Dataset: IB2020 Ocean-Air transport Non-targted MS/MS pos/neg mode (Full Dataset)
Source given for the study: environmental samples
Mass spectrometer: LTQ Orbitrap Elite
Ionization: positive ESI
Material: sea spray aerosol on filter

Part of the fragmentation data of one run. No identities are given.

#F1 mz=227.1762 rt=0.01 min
mz,intensity
227.175,100
100.112,58
209.164,42
117.137,2

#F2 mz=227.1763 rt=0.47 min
mz,intensity
227.175,100
100.112,60
209.164,43
117.138,2

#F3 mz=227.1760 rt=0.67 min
mz,intensity
227.175,100
100.112,63
209.164,42
117.138,2

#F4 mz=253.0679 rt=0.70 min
mz,intensity
253.067,100
235.057,4
193.085,3
179.032,3
141.090,3
235.094,3
163.072,3
235.131,3
179.069,3
207.136,3
95.085,3
135.080,2
217.012,2
193.011,2
217.121,2
235.020,2
181.083,2
165.090,2
209.077,2
227.241,2
161.095,2
78.053,2
193.158,2
109.101,2
115.910,1
177.165,1
53.978,1

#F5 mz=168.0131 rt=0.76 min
mz,intensity
144.997,100
130.981,14
168.013,7
153.997,2
116.966,2

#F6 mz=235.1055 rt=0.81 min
mz,intensity
235.106,100
151.038,51
111.053,18
217.121,4
217.158,4
131.974,4
217.085,3
175.112,3
175.075,2
189.127,2
189.091,2
113.963,2
175.148,2
133.101,2
179.107,2
193.085,2
193.122,2
207.102,1
119.085,1
119.883,1
189.163,1
161.096,1

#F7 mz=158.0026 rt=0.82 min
mz,intensity
125.002,100
106.991,18
97.007,17
158.002,9
148.018,5
130.008,4
102.091,3
143.013,3
152.998,2

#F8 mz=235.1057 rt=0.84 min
mz,intensity
235.106,100
151.039,46
111.053,16
227.012,4
217.121,3
217.158,2
175.111,2
217.085,2
179.105,2
193.085,2
207.101,2
189.163,2
189.127,2
189.090,2
193.120,2
161.132,1
177.089,1
179.033,1
121.100,1
159.116,1
131.973,1
175.147,1
137.059,1
133.100,1
161.095,1
109.101,1
179.070,1
151.075,1

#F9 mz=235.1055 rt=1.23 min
mz,intensity
235.106,100
151.039,48
111.053,17
217.122,3
217.012,3
217.157,2
189.053,2
175.111,2
217.084,2
175.074,2
179.106,2
193.084,2
189.126,1
189.090,1
175.147,1
119.084,1
165.054,1
161.094,1
161.058,1
161.131,1
217.048,1
157.101,1
135.079,1
203.070,1

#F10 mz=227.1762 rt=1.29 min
mz,intensity
227.175,100
100.112,66
209.164,43
117.138,2
83.085,1

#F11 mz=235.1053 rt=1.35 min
mz,intensity
235.106,100
151.038,50
111.053,17
217.011,3
217.120,3
217.157,2
217.084,2
175.111,2
175.074,2
189.090,2
193.085,2
175.146,1
193.120,1
161.094,1
95.048,1
217.047,1
179.105,1
207.063,1
147.080,1
207.100,1
193.048,1

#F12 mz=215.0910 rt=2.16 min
mz,intensity
155.070,100
215.088,66
197.080,44
151.075,27
179.070,21
169.086,17
137.059,8
109.064,8
115.038,8
187.074,8
87.044,6
141.090,6
173.094,4
187.111,4
187.038,4
127.038,4
123.080,3
125.059,3
83.049,3
169.100,3
131.035,3
135.080,3
133.049,3
197.131,2
127.075,2
125.095,2

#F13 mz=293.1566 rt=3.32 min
mz,intensity
293.157,100
171.120,85
275.147,5
172.124,5
105.033,3
153.110,2

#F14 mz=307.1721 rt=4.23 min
mz,intensity
185.136,100
307.173,79
186.139,8

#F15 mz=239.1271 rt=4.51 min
mz,intensity
239.124,100
221.116,53
193.122,28
179.106,21
203.106,18
175.111,14
193.086,11
221.081,10
161.095,9
133.101,8
181.085,8
165.090,8
179.070,8
123.080,7
221.150,7
139.036,6
139.075,6
125.059,6
151.111,5
137.096,5
99.044,5
147.116,5
151.075,5
211.075,5
167.070,5
109.065,5
155.070,5
153.055,4
211.111,4
97.065,4
163.075,4
121.064,4
137.059,4
111.080,4
197.117,4
113.059,4

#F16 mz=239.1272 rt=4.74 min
mz,intensity
239.125,100
221.116,37
193.121,28
203.106,19
175.111,18
179.106,15
121.101,10
221.152,7
161.095,7
193.086,7
137.059,6
179.070,6
123.080,6
133.101,6
165.091,5
111.044,5
181.085,5
147.116,4
125.059,4
151.074,4
135.080,4
99.044,4
111.080,4
137.096,4
109.064,4
157.101,3
221.082,3
211.075,3
211.133,3
153.054,3
207.101,3
165.128,3
203.141,3
207.064,3
119.085,3
125.096,3

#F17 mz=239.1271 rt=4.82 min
mz,intensity
239.123,100
221.116,60
193.122,45
203.106,24
179.106,24
175.111,21
221.152,20
193.086,15
165.090,12
161.096,11
121.101,11
221.081,10
151.075,10
179.070,10
137.059,9
147.116,8
181.085,8
109.064,8
133.101,8
151.111,8
125.059,8
149.096,7
137.096,7
157.101,7
123.080,7
111.043,7
89.059,6
165.127,6
119.085,6
211.111,6
99.044,6
207.101,6
121.064,6
153.091,6
135.081,5
197.080,5

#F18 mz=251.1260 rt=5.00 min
mz,intensity
251.125,100
191.106,11
233.116,10
205.122,8
233.153,7
209.116,4
163.111,3
219.101,3
187.111,3
193.086,3
173.095,3
149.096,3
205.085,3
177.090,3
223.130,2
215.105,2
233.082,2
215.142,2
151.075,2
163.075,2
205.157,2
109.064,2
145.100,2
135.080,2
191.141,2
191.071,2
175.075,2
175.111,2
177.127,1
137.096,1
109.100,1
99.043,1
95.085,1
173.133,1
123.080,1
147.080,1

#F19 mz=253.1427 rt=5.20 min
mz,intensity
253.141,100
235.132,95
217.122,42
207.137,24
189.127,17
193.122,12
139.075,11
193.085,10
175.111,9
207.101,8
151.075,8
123.080,8
235.163,7
235.095,7
121.101,6
236.163,6
165.090,6
171.116,6
199.111,5
193.013,5
195.100,5
109.064,5
137.095,5
179.105,5
189.091,5
147.116,5
113.059,5
161.132,4
99.044,4
123.043,4
179.069,4
135.080,4
97.064,4
125.059,4
149.096,4
137.059,4

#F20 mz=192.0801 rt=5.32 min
mz,intensity
192.080,100
169.064,38
160.075,2
167.076,2
146.104,2
164.115,1
174.099,1
151.054,1
150.100,1
152.064,1
122.914,1

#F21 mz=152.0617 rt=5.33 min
mz,intensity
152.062,100
150.046,1
145.064,1

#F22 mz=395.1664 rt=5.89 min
mz,intensity
395.163,100
377.192,9
335.144,9
223.094,8
209.078,8
291.154,7
363.144,7
363.166,6
377.157,6
277.140,6
239.089,6
263.124,6
335.181,5
351.177,5
281.098,5
237.107,5
349.165,5
309.129,5
193.083,5
225.073,4
319.151,4
295.116,4
349.189,4
253.104,4
207.098,4
333.200,4
251.124,4
251.087,4
307.150,4
265.102,4
211.056,3
179.104,3
265.139,3
337.160,3
179.067,3
211.093,3

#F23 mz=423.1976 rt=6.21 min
mz,intensity
423.194,100
363.178,9
209.078,6
237.109,5
321.167,5
279.120,5
405.230,5
319.152,5
391.170,5
377.193,5
223.094,4
263.124,4
293.134,4
239.089,4
305.173,4
253.105,4
265.104,4
251.125,4
207.099,3
405.187,3
379.210,3
225.073,3
363.140,3
349.162,3
295.114,3
309.130,3
335.184,3
281.100,3
291.156,3
249.110,3
151.075,3
221.116,3
277.142,3
265.142,3
307.151,3
319.187,3

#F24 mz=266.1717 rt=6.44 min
mz,intensity
266.173,100
195.091,56
119.060,50
222.156,6
248.135,5
248.169,4
208.139,3
206.125,3
220.141,3
256.283,2
238.096,2
111.044,2
139.103,2
108.009,1
210.930,1
80.012,1

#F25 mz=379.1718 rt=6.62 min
mz,intensity
379.175,100
319.152,7
361.198,7
321.165,5
347.146,5
333.167,5
291.157,4
207.099,4
335.183,4
275.162,4
303.156,4
319.188,4
317.208,3
263.123,3
277.139,3
249.111,3
221.115,3
209.078,3
223.094,3
251.126,3
193.083,3
195.063,3
361.161,3
347.182,3
293.136,3
333.204,3
261.147,2
221.079,2
265.104,2
161.095,2
153.090,2
305.135,2
205.084,2
235.131,2
237.074,2
291.122,2

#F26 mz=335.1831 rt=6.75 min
mz,intensity
335.182,100
289.179,23
243.174,7
317.173,3
271.168,3
317.210,2
275.161,2
225.164,1
277.140,1
205.120,1
219.136,1
303.158,1
291.157,1
247.131,1
299.201,1
275.126,1
95.085,1
299.165,1
291.192,1
233.116,1
191.105,1
217.121,1
221.115,1
257.153,1
243.137,1
237.109,1
149.095,1
261.146,1
123.080,1
177.090,1
273.183,1
151.075,1
181.085,1
317.137,1
137.095,1
163.111,1

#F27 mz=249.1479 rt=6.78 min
mz,intensity
249.146,100
231.137,17
203.142,6
137.059,5
151.075,5
189.127,5
189.090,5
231.172,4
191.105,4
107.085,4
121.100,4
231.103,3
203.106,3
207.137,3
185.132,3
189.163,3
219.056,3
161.096,3
175.111,3
213.127,2
135.080,2
95.085,2
221.151,2
147.116,2
207.101,2
149.096,2
133.101,2
135.116,2
179.107,2
119.085,2
165.091,2
175.074,2
221.116,2
109.064,2
193.121,2
123.080,2

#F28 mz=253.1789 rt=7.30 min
mz,intensity
253.177,100
235.168,90
109.064,14
235.135,11
179.142,8
107.085,7
133.100,7
137.095,6
121.101,6
123.080,6
217.159,6
207.173,6
135.116,5
95.085,5
97.064,5
119.085,5
193.122,5
189.162,5
161.132,4
111.080,4
207.137,4
225.091,4
149.096,4
109.101,4
189.127,4
147.116,4
163.112,4
81.069,4
95.049,4
145.100,4
179.106,4
165.090,3
113.059,3
177.127,3
199.148,3
151.111,3

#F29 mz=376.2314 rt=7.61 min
mz,intensity
113.059,100
213.110,24
155.067,20
289.777,7
305.233,7
261.073,6
139.073,6
298.848,6
209.862,6
143.042,6
282.790,5
59.007,5
64.076,5

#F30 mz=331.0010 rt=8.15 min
mz,intensity
98.984,100
176.988,18
174.991,10
116.994,9
181.085,4
100.988,3
151.038,2
140.010,2

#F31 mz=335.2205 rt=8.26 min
mz,intensity
335.218,100
289.215,11
317.210,10
179.106,10
271.205,9
133.101,5
193.083,4
275.161,3
243.209,3
317.173,3
201.163,3
151.111,3
219.137,2
299.200,2
99.044,2
289.179,2
317.246,2
253.194,2
235.129,2
109.101,2
207.136,2
121.100,2
175.147,2
187.147,2
233.152,2
205.120,2
261.145,1
149.095,1
137.096,1
81.070,1
95.085,1
107.085,1
109.064,1
151.073,1
303.155,1
147.116,1

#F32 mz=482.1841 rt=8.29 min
mz,intensity
482.184,100
280.130,82
281.133,13
464.173,4

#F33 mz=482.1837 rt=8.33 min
mz,intensity
482.183,100
280.130,70
398.061,12
419.235,6
101.059,6
464.171,4
221.114,4
235.130,4
335.145,4
277.140,4
163.072,4
205.081,4
316.089,3
223.092,3
249.145,3
237.108,3
315.078,3
363.175,3
265.103,3
263.125,3
321.165,3
251.124,3
464.288,3
235.092,2
193.083,2
165.052,2
474.912,2
151.072,2
309.129,2
324.031,2
281.098,2
258.162,2
57.077,2
291.153,2
195.062,2
86.938,2

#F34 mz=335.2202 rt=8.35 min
mz,intensity
335.218,100
201.163,21
317.210,6
271.205,6
293.135,5
89.059,5
109.101,3
289.216,3
299.200,3
167.106,2
247.169,2
145.101,2
121.101,2
199.148,2
253.194,1
93.069,1
289.179,1
275.163,1
81.070,1
133.101,1
317.174,1
123.116,1
317.246,1
135.117,1
95.085,1
243.210,1
119.085,1
177.090,1
161.132,1
277.179,1
275.199,1
147.116,1
245.153,1
229.157,1
261.147,1
105.070,1

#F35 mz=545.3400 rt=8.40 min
mz,intensity
172.040,100
284.164,68
155.055,6
527.300,4
190.051,4
204.141,2
429.130,2
114.912,2
82.060,2
70.084,2
219.980,2
65.054,2

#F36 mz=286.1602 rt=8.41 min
mz,intensity
174.035,100
155.055,30
286.158,13
173.044,12
172.040,7
94.062,5
186.083,4
156.057,4
123.064,3
122.056,3
173.064,3
192.045,2

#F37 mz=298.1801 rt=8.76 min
mz,intensity
228.102,100
298.182,26
152.068,23
150.089,17
169.070,15
127.024,15
194.114,8
211.117,8
95.034,7
178.120,7
256.057,7
142.042,6
108.042,6
246.112,5
238.180,4
136.073,4
280.192,4
252.145,3

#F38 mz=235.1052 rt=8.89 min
mz,intensity
235.105,100
151.038,46
111.053,18
152.042,1

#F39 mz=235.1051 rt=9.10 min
mz,intensity
235.106,100
151.039,47
111.053,17
217.158,1
217.195,1

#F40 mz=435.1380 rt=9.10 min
mz,intensity
412.122,100
430.133,81
407.117,72
389.107,20
435.137,16
394.110,10
375.250,9
263.163,5
377.268,4
109.101,4
319.187,4
369.081,4
229.031,4
107.085,4
277.176,4
279.157,4
305.208,3
137.096,3
95.085,3
235.131,3
265.140,3
305.172,3
291.191,3
149.132,3
95.049,3
377.228,3
121.101,3
333.204,3
271.076,3
347.218,3
251.124,3
303.226,3
331.225,3
123.079,2
233.113,2
179.142,2
